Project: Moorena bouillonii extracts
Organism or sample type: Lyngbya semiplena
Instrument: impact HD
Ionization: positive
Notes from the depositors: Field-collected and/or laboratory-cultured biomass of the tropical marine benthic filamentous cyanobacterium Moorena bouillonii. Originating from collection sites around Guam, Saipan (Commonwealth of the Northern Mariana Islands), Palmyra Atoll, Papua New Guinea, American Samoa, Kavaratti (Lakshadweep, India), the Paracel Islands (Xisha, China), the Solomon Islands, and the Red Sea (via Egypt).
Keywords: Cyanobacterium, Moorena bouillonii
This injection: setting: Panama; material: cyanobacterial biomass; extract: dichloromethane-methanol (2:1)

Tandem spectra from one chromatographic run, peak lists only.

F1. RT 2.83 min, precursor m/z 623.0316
- LARGE [> 20 %]: 477.9865, 540.0040, 558.0154, 623.0327
- SMALL [≤ 20 %]: 289.9319, 331.9445, 351.9516, 393.9639, 413.9706, 415.9673, 455.9832, 457.9799, 475.9906, 541.0073

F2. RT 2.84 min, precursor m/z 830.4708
- LARGE [> 20 %]: 830.4718
- SMALL [≤ 20 %]: 397.1998, 444.2412, 470.2224, 646.3456, 648.3506, 684.9952, 693.3671, 708.3607, 713.3949, 731.4107, 732.4008, 747.0098, 828.5081

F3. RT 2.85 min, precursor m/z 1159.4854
- LARGE [> 20 %]: 1159.4834
- SMALL [≤ 20 %]: 155.0463, 453.1638, 539.2081, 540.2156, 625.2421, 626.2554, 643.2521, 711.2950, 729.2955, 797.3263, 815.3541, 969.4009, 1073.4498

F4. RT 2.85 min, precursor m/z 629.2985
- LARGE [> 20 %]: 432.2229, 433.2250, 597.2681, 609.3069, 627.3193, 629.2982
- SMALL [≤ 20 %]: 285.1478, 311.1268, 414.2094, 566.2902, 567.2970, 584.3026, 610.3134, 626.3989

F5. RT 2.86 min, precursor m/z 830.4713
- LARGE [> 20 %]: 830.4722
- SMALL [≤ 20 %]: 397.2054, 452.2110, 470.2263, 515.3148, 646.3464, 647.3476, 708.3575, 709.3648, 713.3947, 714.4006, 731.3948, 732.4064, 828.5172

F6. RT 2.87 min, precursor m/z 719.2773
- LARGE [> 20 %]: 579.2637, 580.2642, 581.2728, 597.2713, 598.2764, 640.2884, 701.2674, 719.2774
- SMALL [≤ 20 %]: 519.2357, 553.2791, 582.2712, 622.2812, 641.2889, 702.2682

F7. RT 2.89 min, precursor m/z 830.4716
- LARGE [> 20 %]: 830.4704
- SMALL [≤ 20 %]: 359.2057, 361.2253, 452.2078, 470.2140, 646.3442, 708.3523, 709.3594, 713.3970, 714.3888, 731.3980, 732.4011, 827.2149, 828.5120

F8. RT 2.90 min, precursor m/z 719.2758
- LARGE [> 20 %]: 519.2387, 553.2787, 562.2551, 579.2598, 580.2654, 581.2746, 597.2708, 598.2709, 640.2894, 701.2631, 719.2756
- SMALL [≤ 20 %]: 397.2023, 641.2933, 702.2663

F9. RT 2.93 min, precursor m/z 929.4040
- LARGE [> 20 %]: 929.4038
- SMALL [≤ 20 %]: 361.2265, 367.1331, 453.1686, 471.1823, 481.2017, 539.2064, 557.2244, 567.2420, 643.2585, 653.2768, 729.2897, 739.3210, 825.3600

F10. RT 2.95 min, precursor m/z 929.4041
- LARGE [> 20 %]: 929.4030
- SMALL [≤ 20 %]: 281.0874, 367.1289, 395.1620, 453.1680, 471.1809, 481.2024, 557.2202, 567.2411, 643.2603, 653.2811, 729.3008, 739.3161, 825.3570

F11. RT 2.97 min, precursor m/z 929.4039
- LARGE [> 20 %]: 929.4034
- SMALL [≤ 20 %]: 281.0850, 367.1306, 395.1609, 453.1696, 471.1815, 481.2010, 557.2175, 567.2419, 643.2590, 653.2809, 729.2975, 739.3167, 825.3526

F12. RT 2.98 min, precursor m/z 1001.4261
- LARGE [> 20 %]: 1001.4257
- SMALL [≤ 20 %]: 281.0874, 367.1298, 381.1471, 467.1851, 515.3099, 553.2198, 557.2202, 639.2679, 640.2713, 643.2557, 725.3049, 729.3013, 811.3344

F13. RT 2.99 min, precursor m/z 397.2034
- LARGE [> 20 %]: 249.1312, 359.2121, 361.2288, 362.2309
- SMALL [≤ 20 %]: 107.0587, 115.9329, 145.0783, 263.1486, 285.9435, 341.1964, 353.2007, 360.2141, 363.2298, 394.3381

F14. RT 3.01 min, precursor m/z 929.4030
- LARGE [> 20 %]: 929.4033
- SMALL [≤ 20 %]: 281.0878, 309.1196, 367.1266, 471.1807, 481.2001, 557.2231, 567.2354, 643.2631, 653.2803, 654.2793, 729.2955, 739.3199, 825.3516

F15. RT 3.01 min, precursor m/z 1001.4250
- LARGE [> 20 %]: 1001.4246
- SMALL [≤ 20 %]: 281.0844, 367.1296, 453.1663, 467.1863, 471.1780, 553.2263, 557.2183, 639.2643, 643.2577, 725.3008, 729.3000, 815.3223, 897.3727

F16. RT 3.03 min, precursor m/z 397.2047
- LARGE [> 20 %]: 249.1308, 361.2263
- SMALL [≤ 20 %]: 105.0423, 133.0766, 133.9446, 250.1361, 263.1497, 279.1454, 343.2161, 362.2305, 363.2387, 394.3438, 395.2672, 397.2065

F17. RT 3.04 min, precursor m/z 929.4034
- LARGE [> 20 %]: 929.4014
- SMALL [≤ 20 %]: 299.1093, 361.2252, 367.1290, 471.1762, 481.1972, 515.3141, 539.2073, 557.2151, 558.2208, 567.2421, 644.2612, 739.3265, 825.3596

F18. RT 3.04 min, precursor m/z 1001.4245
- LARGE [> 20 %]: 1001.4253
- SMALL [≤ 20 %]: 367.1329, 467.1788, 468.2057, 515.3143, 557.2216, 558.2313, 639.2603, 643.2609, 725.3102, 726.3133, 729.2977, 811.3349, 901.3522

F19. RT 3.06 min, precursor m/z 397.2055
- LARGE [> 20 %]: 249.1318, 361.2264
- SMALL [≤ 20 %]: 115.9319, 121.0393, 133.0766, 147.0957, 263.1483, 279.1439, 343.2222, 362.2298, 363.2409, 394.3441

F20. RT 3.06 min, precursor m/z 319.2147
- LARGE [> 20 %]: 91.0248, 105.0431, 107.0565, 119.0582, 133.0770, 135.0924, 145.0780, 147.0928, 149.0741, 151.0922, 226.0030, 227.0104, 287.0678, 319.2141

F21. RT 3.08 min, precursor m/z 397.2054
- LARGE [> 20 %]: 361.2265
- SMALL [≤ 20 %]: 105.0408, 115.9331, 131.0635, 133.9450, 135.0910, 145.0786, 249.1316, 263.1465, 362.2325, 363.2343, 394.3380, 395.2711, 395.3401

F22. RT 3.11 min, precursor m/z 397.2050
- LARGE [> 20 %]: 249.1314, 361.2272
- SMALL [≤ 20 %]: 81.0376, 95.0555, 97.0331, 109.0727, 119.0586, 133.0752, 279.1441, 283.2542, 362.2314, 363.2411, 394.3395, 397.2009

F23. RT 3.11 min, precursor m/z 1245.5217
- LARGE [> 20 %]: 1245.5231
- SMALL [≤ 20 %]: 155.0470, 367.1319, 453.1673, 539.2119, 615.3204, 625.2475, 643.2599, 729.2974, 797.3242, 883.3612, 969.4042, 1055.4355, 1141.4832

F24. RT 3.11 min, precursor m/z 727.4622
- LARGE [> 20 %]: 727.4630
- SMALL [≤ 20 %]: 361.2204, 570.2820, 572.2419, 583.2920, 584.2634, 585.2242, 585.2679, 611.2855, 644.2227, 644.2876, 671.2647, 725.2561, 725.4007

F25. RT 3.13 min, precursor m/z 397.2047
- LARGE [> 20 %]: 249.1308, 361.2268
- SMALL [≤ 20 %]: 95.0195, 133.0780, 133.9456, 163.0890, 170.0931, 279.1457, 289.1664, 362.2323, 363.2404, 394.3389, 395.2636, 397.2084

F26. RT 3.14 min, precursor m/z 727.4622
- LARGE [> 20 %]: 727.4625
- SMALL [≤ 20 %]: 570.2717, 572.2462, 584.2864, 611.2842, 644.2448, 644.2762, 645.2397, 725.2520, 725.3862

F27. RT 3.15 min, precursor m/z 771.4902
- LARGE [> 20 %]: 771.4891
- SMALL [≤ 20 %]: 249.1319, 361.2250, 397.2066

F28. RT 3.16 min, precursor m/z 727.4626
- LARGE [> 20 %]: 727.4622
- SMALL [≤ 20 %]: 593.2896, 611.2899, 644.2291

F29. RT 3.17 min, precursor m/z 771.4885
- LARGE [> 20 %]: 771.4887

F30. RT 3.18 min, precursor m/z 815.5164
- LARGE [> 20 %]: 815.5164

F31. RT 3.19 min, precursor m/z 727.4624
- LARGE [> 20 %]: 727.4624

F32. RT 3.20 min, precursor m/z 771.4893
- LARGE [> 20 %]: 771.4892

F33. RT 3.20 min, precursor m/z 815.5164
- LARGE [> 20 %]: 815.5157

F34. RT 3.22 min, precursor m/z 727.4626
- LARGE [> 20 %]: 727.4624

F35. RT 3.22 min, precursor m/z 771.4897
- LARGE [> 20 %]: 771.4895

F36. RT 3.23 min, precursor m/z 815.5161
- LARGE [> 20 %]: 815.5165

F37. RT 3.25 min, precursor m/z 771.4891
- LARGE [> 20 %]: 771.4895

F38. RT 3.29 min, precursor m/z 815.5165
- LARGE [> 20 %]: 815.5158
- SMALL [≤ 20 %]: 133.0604, 429.2064

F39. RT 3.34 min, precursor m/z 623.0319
- LARGE [> 20 %]: 477.9858, 540.0045, 558.0158, 623.0321
- SMALL [≤ 20 %]: 289.9311, 331.9441, 351.9508, 393.9645, 413.9698, 415.9665, 455.9840, 457.9796, 475.9900, 541.0057

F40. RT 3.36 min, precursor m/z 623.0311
- LARGE [> 20 %]: 477.9855, 540.0038, 558.0155, 623.0317
- SMALL [≤ 20 %]: 289.9321, 331.9445, 351.9506, 393.9642, 413.9713, 415.9667, 455.9826, 457.9774, 475.9904, 541.0069

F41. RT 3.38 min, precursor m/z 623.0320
- LARGE [> 20 %]: 393.9637, 475.9906, 477.9862, 540.0045, 558.0163, 623.0317
- SMALL [≤ 20 %]: 289.9320, 331.9439, 351.9521, 413.9716, 415.9670, 455.9839, 457.9805, 541.0069

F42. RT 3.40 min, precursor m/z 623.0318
- LARGE [> 20 %]: 393.9647, 475.9898, 477.9858, 540.0040, 558.0144, 623.0319
- SMALL [≤ 20 %]: 289.9317, 331.9445, 351.9524, 413.9713, 415.9668, 455.9839, 457.9801, 541.0065

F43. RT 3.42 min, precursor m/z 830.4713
- LARGE [> 20 %]: 830.4710
- SMALL [≤ 20 %]: 429.2022, 452.2136, 583.2933, 646.3483, 708.3597, 713.3937, 714.3990, 731.4065, 732.4007, 826.4929, 827.4059, 827.5023, 828.5070

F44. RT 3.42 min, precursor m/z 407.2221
- LARGE [> 20 %]: 88.9747, 104.9538, 122.9671, 178.9990, 197.0113, 374.2633
- SMALL [≤ 20 %]: 95.0558, 106.9887, 109.0741, 120.9511, 138.9646, 180.0032, 198.0148, 199.0080

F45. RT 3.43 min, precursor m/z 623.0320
- LARGE [> 20 %]: 393.9640, 477.9854, 540.0043, 558.0152, 623.0317
- SMALL [≤ 20 %]: 289.9304, 331.9442, 351.9523, 413.9714, 415.9665, 455.9827, 457.9780, 475.9903, 541.0056

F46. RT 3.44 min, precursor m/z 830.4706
- LARGE [> 20 %]: 830.4711
- SMALL [≤ 20 %]: 391.2375, 452.2104, 646.3479, 647.3523, 648.2467, 708.3628, 709.3593, 713.3985, 731.4017, 732.4112, 826.4924, 827.5050, 828.5011

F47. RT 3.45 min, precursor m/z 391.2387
- LARGE [> 20 %]: 149.0002, 391.2386
- SMALL [≤ 20 %]: 105.0409, 150.0043, 207.0092, 223.0535, 226.0280, 237.1326, 299.0468, 359.2130, 389.2563

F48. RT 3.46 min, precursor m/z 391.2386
- LARGE [> 20 %]: 149.0009, 391.2391
- SMALL [≤ 20 %]: 109.0733, 119.0611, 161.0775, 167.0086, 225.0252, 359.2114, 360.2461, 389.2187

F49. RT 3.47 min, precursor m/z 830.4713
- LARGE [> 20 %]: 830.4711
- SMALL [≤ 20 %]: 391.2359, 452.2082, 470.2171, 646.3521, 647.3489, 685.0017, 692.3611, 708.3578, 713.3939, 714.3878, 731.4002, 732.4074, 827.5046

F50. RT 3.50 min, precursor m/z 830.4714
- LARGE [> 20 %]: 830.4708
- SMALL [≤ 20 %]: 391.2396, 445.2515, 452.2087, 470.2338, 646.3448, 647.3463, 708.3575, 713.3919, 714.3972, 731.4000, 732.4037

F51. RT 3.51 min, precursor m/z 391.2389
- LARGE [> 20 %]: 391.2389
- SMALL [≤ 20 %]: 95.0199, 127.0544, 148.9999, 150.0027, 207.0103, 225.0262, 237.1293, 359.2106

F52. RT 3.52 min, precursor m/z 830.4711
- LARGE [> 20 %]: 830.4708
- SMALL [≤ 20 %]: 391.2374, 445.2476, 452.2121, 453.2196, 646.3483, 692.3568, 708.3622, 713.3893, 714.3998, 731.4069, 732.4061, 827.5005, 828.5044

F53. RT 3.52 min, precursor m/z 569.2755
- LARGE [> 20 %]: 567.2958, 569.2750
- SMALL [≤ 20 %]: 421.2330, 423.2131, 479.2408, 481.2200, 494.2649, 496.2442, 541.2788, 566.3711

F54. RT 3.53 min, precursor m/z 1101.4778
- LARGE [> 20 %]: 1101.4788
- SMALL [≤ 20 %]: 367.1283, 481.2011, 557.2183, 567.2402, 643.2592, 653.2784, 729.2952, 739.3148, 815.3353, 825.3596, 901.3739, 911.3953, 997.4305

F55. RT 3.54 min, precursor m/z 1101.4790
- LARGE [> 20 %]: 1101.4777
- SMALL [≤ 20 %]: 367.1288, 453.1693, 481.1996, 557.2203, 567.2403, 643.2581, 653.2803, 729.2974, 739.3161, 815.3358, 825.3535, 901.3741, 911.3924

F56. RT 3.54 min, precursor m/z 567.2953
- LARGE [> 20 %]: 567.2953
- SMALL [≤ 20 %]: 421.2339, 422.2377, 423.2145, 465.2268, 479.2417, 480.2434, 481.2226, 494.2644, 495.2674, 496.2449, 538.2578, 541.2796, 565.3699

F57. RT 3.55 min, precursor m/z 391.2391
- LARGE [> 20 %]: 149.0006, 391.2384
- SMALL [≤ 20 %]: 150.0031, 167.0154, 225.0248, 299.0514, 359.2111, 389.2189, 389.2554

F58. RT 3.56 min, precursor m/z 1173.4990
- LARGE [> 20 %]: 1173.5024
- SMALL [≤ 20 %]: 367.1295, 467.1852, 471.1855, 553.2228, 567.2933, 639.2565, 643.2596, 725.2955, 726.3016, 729.2940, 811.3370, 815.3344, 983.4136

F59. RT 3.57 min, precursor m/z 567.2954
- LARGE [> 20 %]: 567.2955
- SMALL [≤ 20 %]: 421.2338, 422.2377, 423.2137, 479.2398, 480.2444, 494.2653, 495.2681, 496.2462, 523.2682, 538.2546, 539.3005, 541.2788, 565.3699

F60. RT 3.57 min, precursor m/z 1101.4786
- LARGE [> 20 %]: 1101.4790
- SMALL [≤ 20 %]: 367.1332, 453.1675, 481.2019, 539.2110, 557.2185, 567.2406, 643.2597, 653.2766, 729.2957, 739.3144, 825.3527, 911.3942, 997.4299

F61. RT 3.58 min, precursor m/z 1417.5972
- LARGE [> 20 %]: 1417.5978
- SMALL [≤ 20 %]: 155.0484, 327.1327, 567.3020, 711.2833, 797.3229, 815.3376, 883.3619, 884.3659, 901.3696, 987.4143, 988.4132, 1073.4584, 1227.5140

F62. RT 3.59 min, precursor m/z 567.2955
- LARGE [> 20 %]: 567.2956
- SMALL [≤ 20 %]: 421.2342, 422.2384, 423.2130, 479.2411, 480.2445, 494.2649, 495.2702, 496.2455, 523.2684, 524.2729, 538.2545, 539.2977, 565.3692

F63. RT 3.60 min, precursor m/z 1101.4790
- LARGE [> 20 %]: 1101.4751
- SMALL [≤ 20 %]: 367.1223, 385.1458, 395.1622, 481.2060, 567.2383, 567.2928, 568.2960, 622.0309, 643.2575, 653.2836, 739.3162, 740.3273, 815.3292

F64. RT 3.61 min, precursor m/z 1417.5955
- LARGE [> 20 %]: 1417.5928
- SMALL [≤ 20 %]: 155.0454, 567.2990, 643.2426, 711.2970, 797.3483, 1227.5210

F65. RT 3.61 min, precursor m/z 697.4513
- LARGE [> 20 %]: 697.4510
- SMALL [≤ 20 %]: 149.0703, 155.0481, 311.2852, 327.2253, 359.2103, 360.2166, 377.2212, 581.2510, 613.2409, 695.3306, 695.3998

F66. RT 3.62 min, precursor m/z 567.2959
- LARGE [> 20 %]: 567.2955
- SMALL [≤ 20 %]: 421.2330, 422.2382, 423.2109, 479.2410, 480.2447, 494.2644, 495.2689, 496.2461, 523.2674, 538.2555, 539.3002, 541.2811, 565.3696

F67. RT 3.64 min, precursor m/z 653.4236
- LARGE [> 20 %]: 653.4255
- SMALL [≤ 20 %]: 551.2566, 570.2479, 572.2629, 577.2437, 578.2489, 579.2543, 597.2695, 598.2808, 607.2576, 625.2660, 637.2686, 638.2658, 639.2799

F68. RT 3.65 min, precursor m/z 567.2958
- LARGE [> 20 %]: 567.2958
- SMALL [≤ 20 %]: 421.2335, 422.2393, 423.2150, 479.2416, 480.2444, 494.2647, 495.2688, 496.2468, 523.2696, 538.2573, 539.2973, 541.2798, 565.3699

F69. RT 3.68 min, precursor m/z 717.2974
- LARGE [> 20 %]: 595.2917, 596.2948, 638.3102, 639.3165, 717.2982
- SMALL [≤ 20 %]: 535.2675, 597.2972, 609.2809, 610.3044, 620.2952, 621.3052, 623.2861, 624.2913, 637.3038

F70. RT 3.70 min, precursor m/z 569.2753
- LARGE [> 20 %]: 567.2958, 569.2752
- SMALL [≤ 20 %]: 421.2334, 423.2122, 424.2172, 479.2412, 481.2193, 494.2646, 496.2444, 497.2477, 523.2693, 541.2803, 542.2827, 566.3754

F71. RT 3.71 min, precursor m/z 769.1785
- LARGE [> 20 %]: 193.0309, 769.1786
- SMALL [≤ 20 %]: 149.0001, 150.0038, 194.0346, 237.0602, 385.0851, 767.2446

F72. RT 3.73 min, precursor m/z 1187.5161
- LARGE [> 20 %]: 1187.5160
- SMALL [≤ 20 %]: 367.1277, 557.2220, 567.2402, 643.2577, 653.2763, 729.2940, 739.3195, 815.3337, 825.3547, 901.3773, 911.3900, 997.4272, 1083.4658

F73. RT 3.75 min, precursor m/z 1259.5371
- LARGE [> 20 %]: 1259.5378
- SMALL [≤ 20 %]: 155.0477, 453.1701, 539.2065, 553.2226, 557.2190, 639.2640, 643.2559, 725.2880, 729.2947, 815.3271, 897.3918, 983.4172, 1069.4465

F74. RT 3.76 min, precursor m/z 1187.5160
- LARGE [> 20 %]: 1187.5155
- SMALL [≤ 20 %]: 155.0487, 481.2009, 557.2211, 567.2404, 643.2573, 653.2776, 729.2947, 739.3162, 815.3373, 825.3556, 911.3936, 997.4281, 1083.4652

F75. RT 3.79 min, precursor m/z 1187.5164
- LARGE [> 20 %]: 1187.5170
- SMALL [≤ 20 %]: 155.0472, 453.1707, 471.1815, 557.2207, 567.2414, 643.2589, 653.2809, 729.2969, 739.3175, 815.3315, 825.3572, 911.3992, 997.4277

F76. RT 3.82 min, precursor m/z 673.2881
- LARGE [> 20 %]: 553.2426, 584.2638, 586.2742, 587.2806, 613.2649, 656.2864, 671.2726, 673.2876
- SMALL [≤ 20 %]: 539.2269, 554.2482, 583.2509, 585.2640, 596.2601, 609.2371

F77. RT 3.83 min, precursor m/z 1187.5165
- LARGE [> 20 %]: 569.2749, 1187.5205
- SMALL [≤ 20 %]: 570.2819, 571.2809, 579.3027, 591.2687, 593.2335, 594.2564, 595.2628, 623.3306, 653.2670, 653.3312, 739.3085, 825.3641

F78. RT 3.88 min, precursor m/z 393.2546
- LARGE [> 20 %]: 393.2539
- SMALL [≤ 20 %]: 109.0734, 149.0013, 169.0803, 361.2273, 391.2726

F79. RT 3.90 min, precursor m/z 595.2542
- LARGE [> 20 %]: 535.2329, 595.2543
- SMALL [≤ 20 %]: 449.1878, 462.2011, 463.2078, 494.2276, 507.2344, 508.2415, 536.2366, 537.2369, 567.2614, 568.2607, 593.2411, 593.3790

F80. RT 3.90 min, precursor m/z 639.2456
- LARGE [> 20 %]: 552.2352, 553.2376, 554.2477, 639.2452
- SMALL [≤ 20 %]: 493.2204, 494.2229, 503.2036, 565.2059, 567.2592, 568.2642, 579.2222, 597.3065, 611.2509, 612.2517

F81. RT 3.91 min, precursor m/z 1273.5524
- LARGE [> 20 %]: 639.2457, 640.2491, 1273.5533
- SMALL [≤ 20 %]: 552.2334, 595.2530, 611.2475, 641.2521, 643.2598, 653.2789, 739.3216, 815.3348, 825.3615, 911.3960, 987.4136

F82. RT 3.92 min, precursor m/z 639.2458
- LARGE [> 20 %]: 552.2350, 553.2389, 639.2454
- SMALL [≤ 20 %]: 493.2204, 494.2245, 503.2047, 504.2075, 554.2473, 565.2071, 567.2606, 579.2235, 580.2291, 611.2501, 612.2532

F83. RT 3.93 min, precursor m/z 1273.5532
- LARGE [> 20 %]: 639.2454, 1273.5525
- SMALL [≤ 20 %]: 552.2329, 640.2480, 641.2515, 643.2578, 653.2800, 729.2975, 739.3187, 815.3332, 825.3575, 901.3716, 911.3923, 997.4261

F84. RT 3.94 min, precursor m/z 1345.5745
- LARGE [> 20 %]: 1345.5715
- SMALL [≤ 20 %]: 155.0485, 553.2322, 625.2617, 639.2476, 640.2493, 641.2545, 643.2620, 725.3046, 811.3400, 897.3916, 901.3756, 983.4101, 1069.4529

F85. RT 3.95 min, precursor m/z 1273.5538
- LARGE [> 20 %]: 639.2455, 1273.5532
- SMALL [≤ 20 %]: 155.0477, 453.1688, 552.2383, 557.2188, 567.2410, 640.2479, 653.2780, 729.2979, 739.3167, 815.3359, 825.3568, 911.3950

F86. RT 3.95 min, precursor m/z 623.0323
- LARGE [> 20 %]: 475.9909, 477.9855, 540.0046, 558.0150, 623.0317
- SMALL [≤ 20 %]: 289.9313, 331.9442, 351.9527, 393.9633, 413.9722, 415.9670, 455.9832, 457.9786, 541.0079

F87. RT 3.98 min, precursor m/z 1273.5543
- LARGE [> 20 %]: 639.2455, 1273.5536
- SMALL [≤ 20 %]: 155.0487, 552.2336, 567.2387, 640.2491, 641.2560, 643.2564, 653.2816, 729.2971, 739.3188, 815.3341, 825.3566, 911.3937

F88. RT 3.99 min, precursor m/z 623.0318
- LARGE [> 20 %]: 477.9859, 540.0048, 558.0156, 623.0320
- SMALL [≤ 20 %]: 289.9310, 331.9443, 351.9525, 393.9643, 413.9707, 415.9677, 455.9830, 457.9789, 475.9899, 541.0069

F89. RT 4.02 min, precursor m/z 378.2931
- LARGE [> 20 %]: 138.1036, 166.1015, 184.1137
- SMALL [≤ 20 %]: 97.0723, 107.0577, 121.0749, 125.0698, 135.0555, 135.0921, 167.1048, 177.1446, 185.1165, 195.1566, 378.2930

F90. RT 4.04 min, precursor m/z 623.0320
- LARGE [> 20 %]: 477.9849, 540.0035, 558.0149, 623.0319
- SMALL [≤ 20 %]: 289.9309, 331.9453, 351.9514, 393.9643, 413.9711, 415.9666, 455.9834, 457.9780, 475.9909, 541.0058

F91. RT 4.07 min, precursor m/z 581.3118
- LARGE [> 20 %]: 581.3115
- SMALL [≤ 20 %]: 437.2680, 481.2917, 493.2553, 509.2893, 537.2849, 538.2850, 553.3147, 554.3206, 555.2607, 555.3026, 563.3027, 564.3024, 579.3851
